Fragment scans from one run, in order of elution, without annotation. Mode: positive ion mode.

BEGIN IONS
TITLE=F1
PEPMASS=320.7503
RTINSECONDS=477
95.0844 21
97.0628 6
101.1051 17
107.0839 8
109.0991 7
111.0783 5
117.0691 4
121.1006 4
129.1014 100
130.0862 32
130.1059 10
130.9994 5
134.9774 5
135.1156 4
147.1123 17
152.9476 8
162.9721 6
195.1538 5
240.0349 5
258.1807 17
259.1865 4
275.2086 30
END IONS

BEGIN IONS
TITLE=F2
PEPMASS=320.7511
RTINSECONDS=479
95.0843 13
101.1066 6
109.0994 8
119.0835 4
123.1158 5
129.1013 100
130.0851 21
130.1055 6
137.0973 4
147.1122 28
152.9457 8
162.9718 6
195.1512 5
235.2053 4
242.1870 7
257.1952 9
258.1807 9
275.2084 37
276.2105 8
311.7489 18
312.2486 11
320.7539 51
END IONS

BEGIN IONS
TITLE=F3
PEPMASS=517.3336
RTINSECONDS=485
102.0665 11
120.0800 6
124.0801 13
129.1017 18
130.0859 4
133.0853 14
144.0765 4
146.0930 6
147.1120 12
155.0991 4
177.1126 8
221.1378 2
230.1124 4
276.1718 2
294.1810 13
295.1853 2
382.7377 5
383.2375 2
426.2555 3
426.7552 2
508.3301 3
517.3365 100
END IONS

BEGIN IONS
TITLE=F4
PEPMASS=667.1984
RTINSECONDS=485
99.0792 4
102.0664 58
113.0586 5
115.0741 4
117.0902 14
124.0799 55
131.0699 8
133.0851 100
134.0883 7
144.0759 16
146.0926 32
155.0982 13
166.0894 15
168.1061 12
177.1126 33
188.1030 8
190.1199 5
193.1119 5
199.1248 6
210.1171 5
221.1380 9
232.1306 5
END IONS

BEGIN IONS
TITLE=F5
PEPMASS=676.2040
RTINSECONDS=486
99.0792 4
102.0663 72
111.0719 4
115.0741 7
117.0904 16
124.0800 44
131.0694 7
133.0851 100
134.0880 5
144.0761 20
146.0930 27
155.0982 17
159.1015 4
166.0898 19
168.1066 9
177.1115 32
188.1025 10
190.1199 8
193.1103 4
210.1160 10
221.1394 6
232.1293 4
END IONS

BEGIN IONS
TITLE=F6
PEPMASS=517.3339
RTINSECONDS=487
102.0663 40
111.0721 4
117.0896 5
120.0793 6
124.0796 39
129.1011 17
133.0851 59
134.0889 4
144.0761 8
146.0933 21
147.1124 9
155.0985 13
166.0900 7
168.1071 9
177.1121 29
188.1029 7
190.1197 5
199.1255 8
221.1375 9
294.1808 9
382.7382 5
517.3368 100
END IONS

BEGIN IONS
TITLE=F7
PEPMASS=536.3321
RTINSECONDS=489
102.0663 87
111.0710 6
113.0588 4
117.0896 9
124.0797 69
129.1014 5
131.0691 6
133.0849 100
134.0890 4
144.0764 14
146.0930 29
147.1120 6
155.0986 13
166.0895 12
168.1076 4
177.1119 38
178.1145 5
188.1021 6
190.1198 4
221.1377 6
397.6921 4
536.3372 6
END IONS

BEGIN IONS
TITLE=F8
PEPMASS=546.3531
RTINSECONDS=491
98.0588 23
102.0663 76
117.0897 10
124.0797 60
129.1013 42
130.0856 26
133.0850 83
144.0757 12
146.0930 22
147.1119 52
155.0981 12
166.0899 12
168.1061 9
177.1124 26
190.0528 21
230.1504 9
294.1471 9
308.2579 17
400.2507 13
482.3577 34
483.3604 9
546.3563 100
END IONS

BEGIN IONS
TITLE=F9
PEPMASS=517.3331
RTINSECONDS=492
102.0662 9
120.0798 5
124.0798 10
129.1015 18
130.0858 6
133.0852 13
146.0926 5
147.1121 9
155.0991 4
168.1077 2
177.1119 7
188.1019 2
221.1382 2
230.1143 2
294.1813 9
382.7371 6
383.2380 2
407.2650 2
426.2531 4
508.3307 4
508.8314 3
517.3362 100
END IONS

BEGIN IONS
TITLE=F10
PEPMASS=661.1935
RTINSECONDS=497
99.0796 11
102.0662 67
113.0585 6
115.0741 4
117.0897 14
124.0799 51
131.0703 7
133.0852 100
134.0887 6
144.0760 20
146.0930 32
155.0983 13
157.1217 4
166.0895 17
168.1067 13
177.1118 38
188.1032 11
190.1201 5
199.1257 4
210.1162 7
221.1387 12
232.1288 4
END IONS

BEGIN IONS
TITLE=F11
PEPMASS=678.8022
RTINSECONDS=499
99.0791 7
102.0661 58
113.0586 5
117.0902 14
124.0796 56
131.0702 8
133.0852 100
134.0882 5
144.0761 17
146.0927 30
155.0982 15
166.0900 16
168.1071 13
177.1122 35
188.1022 13
190.1195 6
193.1113 5
199.1243 5
210.1165 8
221.1379 9
232.1294 5
254.1412 4
END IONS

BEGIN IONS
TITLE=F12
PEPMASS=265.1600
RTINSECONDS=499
97.9682 84
107.0489 32
107.0852 35
109.0993 33
114.0904 31
115.0548 33
119.9391 38
124.0731 35
134.9409 38
142.0030 41
142.1577 64
146.0955 50
149.0015 31
150.9517 39
152.0691 85
163.0853 47
184.1672 47
184.9640 32
191.0854 100
192.0934 97
193.0991 53
220.0874 64
END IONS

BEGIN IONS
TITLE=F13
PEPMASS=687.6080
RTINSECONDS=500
99.0787 8
102.0665 52
111.0717 6
115.0741 6
117.0904 11
124.0796 50
131.0702 6
133.0850 100
134.0885 9
144.0761 22
146.0929 28
155.0990 19
166.0897 16
168.1066 14
177.1117 41
188.1035 12
190.1197 9
193.1117 4
199.1248 6
210.1161 7
221.1386 10
232.1295 5
END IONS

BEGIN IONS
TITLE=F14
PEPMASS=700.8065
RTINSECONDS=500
99.0791 8
102.0665 55
111.0718 4
113.0589 7
115.0747 7
117.0902 10
124.0796 61
131.0690 6
133.0854 100
134.0892 6
144.0761 24
146.0930 33
155.0978 18
166.0896 18
168.1069 11
177.1118 48
188.1028 11
190.1207 4
210.1156 5
221.1386 12
232.1276 7
254.1420 5
END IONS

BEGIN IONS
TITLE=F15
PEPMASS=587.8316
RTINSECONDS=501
99.0791 6
102.0662 77
111.0720 5
113.0591 3
115.0742 6
117.0902 11
124.0797 68
131.0696 7
133.0853 100
134.0885 5
144.0759 18
146.0932 36
155.0986 13
166.0896 13
168.1069 11
177.1121 35
188.1031 9
190.1197 6
199.1241 5
221.1380 7
232.1291 4
END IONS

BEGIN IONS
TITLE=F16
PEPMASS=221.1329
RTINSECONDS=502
97.0260 3
102.9312 4
103.0563 5
105.0692 6
115.0527 6
117.0698 7
118.9228 3
120.0431 3
130.0663 10
134.9555 8
140.0371 3
143.0724 16
144.0803 100
145.0842 13
148.0448 3
152.9639 4
155.0597 5
165.0689 5
189.0702 5
191.0849 25
192.0905 8
END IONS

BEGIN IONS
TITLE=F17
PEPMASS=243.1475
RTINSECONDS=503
97.1041 14
98.0560 23
103.0543 42
105.0714 24
108.9876 16
117.0534 18
119.0786 14
120.0795 100
121.0829 14
122.9689 14
129.0193 15
138.9586 25
150.9485 18
153.8945 38
154.0733 50
154.9465 24
155.0777 17
168.9172 27
179.0452 18
191.0846 26
196.1672 14
217.9901 14
END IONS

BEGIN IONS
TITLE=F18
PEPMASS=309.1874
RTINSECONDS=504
98.0034 11
104.0421 18
115.0524 17
123.1167 20
125.9759 13
129.1012 12
130.0877 14
134.9768 10
136.9734 100
137.0236 19
140.9935 16
142.9519 11
152.9445 30
154.9847 11
159.0621 14
163.9545 18
175.0290 13
188.0266 10
206.0795 18
209.1159 13
213.0413 10
247.0887 11
END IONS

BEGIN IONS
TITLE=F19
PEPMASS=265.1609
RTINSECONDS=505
96.0424 12
97.0699 12
97.9666 23
104.0704 13
107.0502 15
108.0659 13
118.0670 15
120.9720 13
126.9954 12
134.9553 16
142.9913 13
144.0816 16
144.9922 12
150.0524 13
150.9503 14
152.0712 61
165.0088 13
178.1168 16
191.0851 30
192.0934 100
205.0948 12
227.9249 13
END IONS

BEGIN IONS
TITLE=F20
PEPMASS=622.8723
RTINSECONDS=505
99.0792 8
102.0663 48
117.0903 19
124.0797 53
131.0695 8
133.0850 100
134.0884 8
144.0766 16
146.0930 46
155.0986 27
166.0897 18
168.1069 24
177.1123 64
188.1032 12
190.1200 12
199.1254 17
210.1157 13
221.1382 28
232.1296 10
243.1512 11
254.1427 8
265.1639 10
END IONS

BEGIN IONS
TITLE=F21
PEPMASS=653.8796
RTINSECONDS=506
99.0790 6
102.0666 62
111.0716 4
113.0579 5
115.0741 5
117.0905 15
124.0798 54
131.0690 6
133.0852 100
134.0880 7
144.0759 20
146.0927 29
155.0982 12
166.0894 12
168.1063 12
177.1121 36
188.1031 13
190.1199 7
199.1259 6
210.1165 5
221.1387 9
232.1296 6
END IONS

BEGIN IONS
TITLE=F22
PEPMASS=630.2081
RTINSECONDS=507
99.0788 6
102.0664 68
111.0727 4
113.0584 5
115.0752 5
117.0904 15
124.0800 49
131.0685 8
133.0853 100
134.0875 6
144.0762 22
146.0931 33
155.0974 14
159.1017 4
166.0899 16
168.1071 10
177.1121 34
188.1036 8
190.1202 6
199.1236 4
210.1160 6
221.1391 6
END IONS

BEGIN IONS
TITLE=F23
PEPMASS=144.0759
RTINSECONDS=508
98.9598 3
101.0359 4
103.0536 14
112.9533 4
115.0538 100
116.0569 15
117.0568 51
117.0677 43
118.0622 14
126.0465 6
127.0534 12
128.0476 17
129.0551 3
131.0489 5
142.0660 7
END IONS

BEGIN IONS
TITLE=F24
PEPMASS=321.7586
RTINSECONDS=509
109.0995 14
116.9670 8
122.0959 8
129.1024 100
130.0851 17
130.1063 15
134.9562 11
144.0810 28
145.0796 11
147.1118 9
150.9501 18
152.9457 19
162.9739 9
193.9911 8
195.1443 9
219.2132 11
220.0870 12
224.2352 16
226.2135 8
245.0811 9
275.2092 29
319.1667 11
END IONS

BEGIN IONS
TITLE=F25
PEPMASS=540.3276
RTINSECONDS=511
99.0788 7
102.0662 70
115.0741 4
117.0895 9
124.0798 57
129.1019 6
133.0852 100
134.0880 5
144.0761 16
146.0933 33
155.0984 23
166.0900 11
168.1070 14
177.1120 42
188.1027 10
190.1197 7
199.1249 11
210.1163 5
221.1385 15
232.1286 5
265.1648 6
540.3301 35
END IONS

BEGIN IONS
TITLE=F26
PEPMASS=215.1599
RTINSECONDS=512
97.0630 6
98.0589 5
102.9296 5
115.0533 14
117.0695 15
120.9884 5
124.9921 5
127.0509 6
128.0473 10
134.9578 9
139.1311 5
142.0419 6
143.0719 19
144.0798 100
154.0714 9
167.0604 6
170.1167 5
178.9189 6
190.0762 8
191.0854 20
192.0926 16
199.0276 6
END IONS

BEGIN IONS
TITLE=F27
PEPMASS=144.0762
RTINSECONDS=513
101.0369 5
102.0452 5
104.0506 6
105.0423 7
113.0384 8
115.0521 100
115.9780 5
116.0459 10
116.0616 34
117.0561 52
118.0740 9
118.0891 6
127.0572 5
128.0478 15
129.0586 8
130.0581 5
131.0480 7
132.0675 6
134.0592 7
134.9182 12
142.0641 20
144.0798 64
END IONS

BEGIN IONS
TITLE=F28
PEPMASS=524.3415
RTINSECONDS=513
99.0788 6
102.0664 92
111.0719 10
113.0585 6
115.0746 8
117.0898 9
124.0798 67
129.1002 6
131.0702 8
133.0853 100
134.0903 8
142.0260 10
144.0768 18
146.0936 32
147.1113 5
155.0980 15
166.0905 9
168.1070 7
177.1122 41
188.1048 5
199.1262 5
398.2319 7
END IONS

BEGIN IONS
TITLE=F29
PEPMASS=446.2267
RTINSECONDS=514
95.0850 6
98.9831 39
102.0659 18
117.0536 100
118.0579 13
124.0794 7
133.0854 13
143.0701 7
144.0805 21
155.0097 67
173.0189 21
197.0217 52
198.0244 7
209.1889 13
216.0623 10
240.0652 6
263.1342 6
270.2395 8
283.2265 10
301.2376 29
302.2432 7
363.1914 11
END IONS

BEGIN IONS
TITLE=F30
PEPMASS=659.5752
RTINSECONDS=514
99.0793 11
102.0664 68
111.0718 4
115.0743 8
117.0901 17
124.0798 57
131.0700 8
133.0853 100
134.0888 5
144.0768 23
146.0930 31
155.0984 15
157.1224 7
166.0896 17
168.1064 11
177.1120 41
188.1029 12
190.1200 6
199.1250 6
210.1162 6
221.1380 9
232.1300 5
END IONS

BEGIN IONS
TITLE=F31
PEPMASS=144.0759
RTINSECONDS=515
97.0590 4
98.0647 4
101.0369 6
102.0446 8
103.0525 9
104.0554 6
115.0534 100
116.0584 12
116.9138 4
117.0580 39
117.0687 40
118.0639 9
126.0450 6
127.0535 15
128.0477 6
128.0602 8
128.9604 4
129.0529 4
140.0529 4
142.0656 13
142.1537 4
144.0793 58
END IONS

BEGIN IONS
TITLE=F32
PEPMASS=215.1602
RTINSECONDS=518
95.0848 20
98.0577 37
99.0620 18
103.0525 20
111.0412 12
114.0915 24
115.0535 77
116.0570 14
120.9878 15
125.0262 21
132.0363 14
138.1255 16
142.0646 56
143.0727 15
144.0834 17
151.0313 14
153.0668 16
165.0737 15
189.0712 24
190.0777 26
191.0846 100
192.0932 35
END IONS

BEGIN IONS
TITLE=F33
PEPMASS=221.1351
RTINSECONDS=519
101.9168 11
103.0531 12
115.0529 36
116.9661 12
118.9264 10
119.9363 18
123.0687 11
130.0646 14
132.9379 12
132.9564 16
134.9554 47
134.9755 10
135.0430 13
142.0638 17
144.0808 17
147.9361 11
150.0361 17
189.0703 19
190.0758 19
191.0855 100
192.0899 42
204.0903 11
END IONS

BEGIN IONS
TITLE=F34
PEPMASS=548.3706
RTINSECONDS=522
98.0594 13
102.0662 72
117.0912 10
124.0797 50
129.1015 27
130.0854 17
133.0854 100
144.0762 17
146.0927 24
147.1127 32
155.0984 20
166.0900 15
168.1066 9
177.1119 36
188.1041 8
190.0529 12
190.1194 8
294.1472 8
310.2750 11
402.2678 12
484.3748 19
548.3717 53
END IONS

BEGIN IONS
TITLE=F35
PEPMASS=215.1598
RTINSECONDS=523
98.0580 53
105.0691 22
114.0470 15
114.0899 16
115.0528 18
118.9817 12
128.9487 13
131.0477 13
134.9590 12
138.1321 17
142.0652 12
144.0809 15
146.0580 14
152.0507 12
152.1095 11
154.0735 22
183.1480 17
189.0711 14
190.0868 12
191.0854 100
192.0893 16
192.1020 19
END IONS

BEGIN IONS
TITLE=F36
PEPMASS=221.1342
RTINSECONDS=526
101.9470 14
103.0027 16
105.0693 13
106.9992 11
114.0202 11
115.0534 19
123.0027 9
126.0468 9
133.1033 10
133.9694 9
134.9550 32
136.0027 14
138.9505 9
142.0400 16
147.0953 8
153.8985 8
165.0839 14
189.0703 34
190.0744 18
191.0848 100
192.0927 66
203.0839 9
END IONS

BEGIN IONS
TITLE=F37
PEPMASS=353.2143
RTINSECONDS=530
96.0794 9
101.0017 9
105.0684 13
107.0088 9
145.0405 8
150.9998 12
151.0382 70
155.0606 18
169.1204 9
174.0088 10
190.0993 9
198.1303 9
198.8932 8
211.0502 19
255.0913 32
282.1034 45
285.0114 11
310.0976 100
311.0986 34
312.7543 9
328.1122 15
350.2636 14
END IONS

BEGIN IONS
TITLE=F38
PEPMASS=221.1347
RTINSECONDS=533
97.0054 14
110.9710 16
115.0543 70
116.0552 20
120.0803 13
121.0634 15
123.0914 14
129.9268 20
133.9617 17
134.9557 31
135.0575 15
142.0639 37
143.9345 23
149.9939 15
164.9288 15
175.0402 14
189.0688 28
190.0687 23
191.0846 99
192.0922 100
203.1414 15
219.0813 16
END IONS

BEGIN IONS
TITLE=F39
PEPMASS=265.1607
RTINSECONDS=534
95.9767 25
97.9673 44
98.9818 22
100.0744 42
110.0568 22
113.9608 24
122.0586 28
124.9995 31
133.9677 25
134.9527 27
152.0695 70
153.0753 32
153.1005 27
159.0123 31
174.9815 22
191.0855 100
192.0909 83
192.9563 22
202.0796 23
204.0888 24
220.0869 82
223.0077 25
END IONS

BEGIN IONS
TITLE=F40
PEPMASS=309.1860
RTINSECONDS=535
97.9645 11
111.0404 18
119.0006 11
119.0690 11
125.0705 16
136.9737 100
142.9881 11
148.9312 12
152.9469 14
154.9850 34
164.9910 17
180.0462 14
186.9469 14
189.1348 11
193.0040 11
209.0294 11
210.9670 14
220.0894 17
221.1015 14
224.1436 14
229.1011 12
239.1323 11
END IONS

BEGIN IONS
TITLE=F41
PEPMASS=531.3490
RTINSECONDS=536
99.0793 12
102.0665 56
111.0720 7
117.0896 14
124.0800 38
129.1018 14
130.0852 7
133.0853 90
144.0769 13
146.0938 29
147.1124 30
155.0984 20
166.0898 14
168.1067 12
177.1123 48
188.1019 13
199.1236 11
221.1393 14
254.1418 9
294.1814 12
382.7374 7
531.3521 100
END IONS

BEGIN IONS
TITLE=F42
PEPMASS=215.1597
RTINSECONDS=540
98.0579 40
99.9674 16
100.9301 15
103.0938 25
105.0692 16
106.9787 15
107.0384 17
113.0682 14
115.0537 29
120.9877 19
124.9644 18
134.9535 17
142.0404 16
155.0610 14
158.0726 14
165.0665 15
166.1204 37
185.0706 14
191.0841 100
192.0920 20
211.1452 26
213.0647 20
END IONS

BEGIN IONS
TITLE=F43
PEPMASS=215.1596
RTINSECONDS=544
96.0558 10
97.1008 12
102.9281 16
102.9526 25
109.9672 9
114.0897 12
126.0343 8
134.9546 12
142.0392 10
151.0844 12
154.0742 13
155.0812 8
165.0664 8
165.1046 9
166.0865 15
167.0616 19
189.0693 13
191.0848 100
192.0930 13
201.0665 10
208.1435 11
212.2019 9
END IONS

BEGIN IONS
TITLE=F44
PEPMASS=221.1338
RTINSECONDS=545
95.0847 16
104.9243 11
118.9389 12
119.0417 12
122.9751 13
127.9645 13
128.0531 11
132.9429 21
134.9550 48
135.9571 14
138.0350 11
142.0640 17
149.0219 11
160.0771 13
161.1011 13
165.0672 23
167.0755 11
189.0727 16
190.0761 26
191.0856 100
192.0902 37
219.0822 11
END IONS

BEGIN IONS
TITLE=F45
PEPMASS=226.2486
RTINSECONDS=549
95.0845 100
96.0867 14
97.1011 15
103.0051 12
105.0695 9
109.1000 18
112.9897 15
113.9624 14
115.0539 10
117.0696 45
121.0471 10
128.9381 13
133.1016 9
134.9558 14
136.0229 9
137.0243 8
143.0861 25
151.1492 9
162.9670 16
165.0703 11
172.9014 12
203.0863 11
END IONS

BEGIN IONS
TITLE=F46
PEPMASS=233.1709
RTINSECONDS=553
96.0677 18
107.0495 19
109.0430 18
110.9750 19
113.9621 31
116.0549 18
116.9981 25
130.0837 17
136.0808 22
142.0417 19
150.9531 16
152.9446 14
156.0707 21
158.0739 14
164.9906 16
173.0684 16
181.9974 14
192.0940 52
193.1003 17
202.0783 100
219.0926 15
220.0894 24
END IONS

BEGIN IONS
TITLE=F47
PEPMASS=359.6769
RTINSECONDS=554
117.0684 25
118.0833 17
123.1149 14
130.0861 51
131.0855 52
134.9553 28
135.1164 14
144.0662 15
144.0802 31
145.1127 16
161.9685 14
167.9967 23
192.0921 54
194.1022 17
196.1003 16
205.0928 18
211.1439 27
220.0877 100
235.1107 30
256.1724 16
282.8769 16
338.6842 16
END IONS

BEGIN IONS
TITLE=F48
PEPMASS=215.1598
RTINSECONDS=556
98.0601 35
104.0029 16
115.0549 17
116.0550 12
117.0693 37
130.0661 15
134.9550 15
137.1154 13
140.0454 16
140.0721 13
142.0393 17
142.0645 16
143.0746 14
144.0796 97
155.0684 18
158.0728 15
172.0732 23
173.0716 13
189.0697 12
190.0782 18
191.0837 100
192.0936 26
END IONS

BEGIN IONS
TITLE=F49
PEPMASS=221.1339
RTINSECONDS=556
105.0438 10
115.0523 14
117.0562 11
118.9251 11
118.9420 12
127.0542 9
130.0629 9
134.9548 29
143.0753 17
144.0799 100
145.0815 11
146.0681 9
152.9517 11
155.0590 18
165.0699 15
172.0768 15
189.0708 14
190.0776 11
191.0847 56
192.0912 22
204.0636 8
204.0908 9
END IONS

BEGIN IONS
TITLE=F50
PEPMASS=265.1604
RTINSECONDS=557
97.9668 33
105.0693 16
106.9271 13
120.0423 24
125.0011 12
129.0266 14
133.0066 15
135.9634 14
152.0703 34
154.0651 18
155.0602 17
164.9299 15
170.0843 18
171.0919 100
172.0768 15
174.8980 14
191.0854 48
191.1030 14
192.0922 55
202.0773 12
220.0885 13
241.1329 78
END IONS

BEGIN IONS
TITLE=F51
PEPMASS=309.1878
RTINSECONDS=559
95.0844 19
100.0750 26
107.0535 15
130.0652 14
130.9596 16
136.9299 53
136.9733 100
137.0690 16
140.9995 15
151.1129 18
152.9457 20
154.9840 25
157.0428 16
170.9542 17
175.0348 20
176.0037 14
177.0155 14
204.0098 16
229.0993 15
235.0981 28
252.2292 19
306.1757 16
END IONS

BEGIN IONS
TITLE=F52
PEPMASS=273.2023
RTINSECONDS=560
98.9734 37
99.9852 47
104.0780 28
105.0674 34
113.9918 23
115.0551 37
117.0678 23
118.9218 39
123.0519 32
126.9790 30
136.9288 100
140.9680 33
142.0429 26
144.0792 61
151.0438 24
155.0092 88
192.9610 24
195.9444 35
197.1322 39
210.9684 26
213.0012 37
213.2369 32
END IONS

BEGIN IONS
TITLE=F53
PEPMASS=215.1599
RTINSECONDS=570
98.0581 45
99.0616 14
115.0931 15
134.9554 35
140.0153 12
141.1514 11
142.0392 19
146.0947 12
152.1269 15
152.9635 21
154.0725 22
157.0700 19
162.9042 11
165.0719 32
167.0608 21
170.0840 15
190.0753 24
191.0845 100
192.0906 22
203.0820 15
211.1442 17
213.0735 14
END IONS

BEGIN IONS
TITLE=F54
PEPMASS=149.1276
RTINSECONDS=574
95.0489 6
95.0859 23
100.1066 9
103.0523 20
104.9712 5
105.0443 25
105.0683 85
106.0729 12
107.0840 100
108.0882 33
109.0624 8
118.9658 9
119.0600 18
119.0850 22
119.1015 6
120.0924 9
121.0398 13
121.1002 11
123.0955 8
131.0477 7
132.0664 17
144.0759 6
END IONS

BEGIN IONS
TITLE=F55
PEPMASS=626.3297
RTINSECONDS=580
99.0799 5
102.0664 53
111.0716 3
115.0753 6
117.0904 13
124.0798 39
131.0698 5
133.0854 67
134.0890 6
144.0760 11
146.0930 22
155.0983 8
166.0901 10
168.1060 7
175.0934 3
175.1330 4
177.1116 21
188.1046 6
210.1152 5
221.1383 5
582.3563 5
626.3337 100
END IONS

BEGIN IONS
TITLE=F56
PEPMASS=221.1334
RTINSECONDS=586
104.0550 8
116.9856 10
118.9224 17
118.9969 13
119.9319 9
127.9761 10
132.9552 9
134.9559 33
146.0600 9
151.9824 11
164.9819 10
165.0522 10
165.0683 15
178.0748 9
181.8387 9
189.0700 14
191.0856 100
192.0846 17
197.9443 10
203.0819 16
217.1025 9
219.0775 10
END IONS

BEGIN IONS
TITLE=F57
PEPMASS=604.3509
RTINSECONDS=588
99.0788 12
102.0665 65
115.0744 10
117.0899 30
122.0625 4
124.0798 55
131.0687 9
133.0851 100
134.0891 6
144.0764 19
146.0931 31
155.0983 16
157.1226 5
166.0900 15
168.1064 12
175.0965 5
177.1122 36
188.1036 12
190.1183 5
199.1251 5
210.1156 8
221.1384 8
END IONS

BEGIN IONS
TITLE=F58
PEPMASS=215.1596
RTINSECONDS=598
98.0594 59
101.0033 18
114.0887 24
115.0523 20
115.9618 22
117.0683 23
118.9413 17
134.0342 22
134.9538 46
137.9628 18
138.9637 19
142.0676 24
155.0704 20
156.0675 19
165.0692 24
166.9839 18
167.0611 18
190.0658 19
191.0862 100
192.1000 20
202.0721 21
212.1473 22
END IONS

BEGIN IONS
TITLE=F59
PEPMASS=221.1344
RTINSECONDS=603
97.9955 16
102.9249 13
115.0516 24
116.9703 13
118.9234 14
121.0665 15
122.0692 12
133.9562 21
134.9554 60
140.9925 14
142.0644 12
143.0474 18
146.0598 15
146.9931 13
147.9220 14
164.9644 13
164.9906 12
169.0058 15
189.0686 15
190.0680 20
191.0841 100
192.0887 73
END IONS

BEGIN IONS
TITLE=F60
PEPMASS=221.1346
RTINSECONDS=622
95.0853 12
102.9136 27
106.0634 9
115.0520 21
117.0584 15
120.0788 12
125.0279 13
132.0434 13
134.9558 19
152.9562 12
161.9526 10
162.9471 20
165.0723 17
166.0725 12
178.9554 9
189.0683 10
191.0850 100
192.0924 32
193.1042 10
203.0856 14
204.0911 11
219.0784 15
END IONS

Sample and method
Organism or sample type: Photorhabdus or Xenorhabdus
Mass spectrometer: impact
Preparation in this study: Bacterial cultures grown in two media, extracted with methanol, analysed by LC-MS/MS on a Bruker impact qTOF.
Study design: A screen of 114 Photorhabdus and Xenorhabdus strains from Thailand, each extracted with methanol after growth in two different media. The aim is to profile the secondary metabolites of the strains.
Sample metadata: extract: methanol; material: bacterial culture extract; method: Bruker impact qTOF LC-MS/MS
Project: PhotoXeno Thai screen
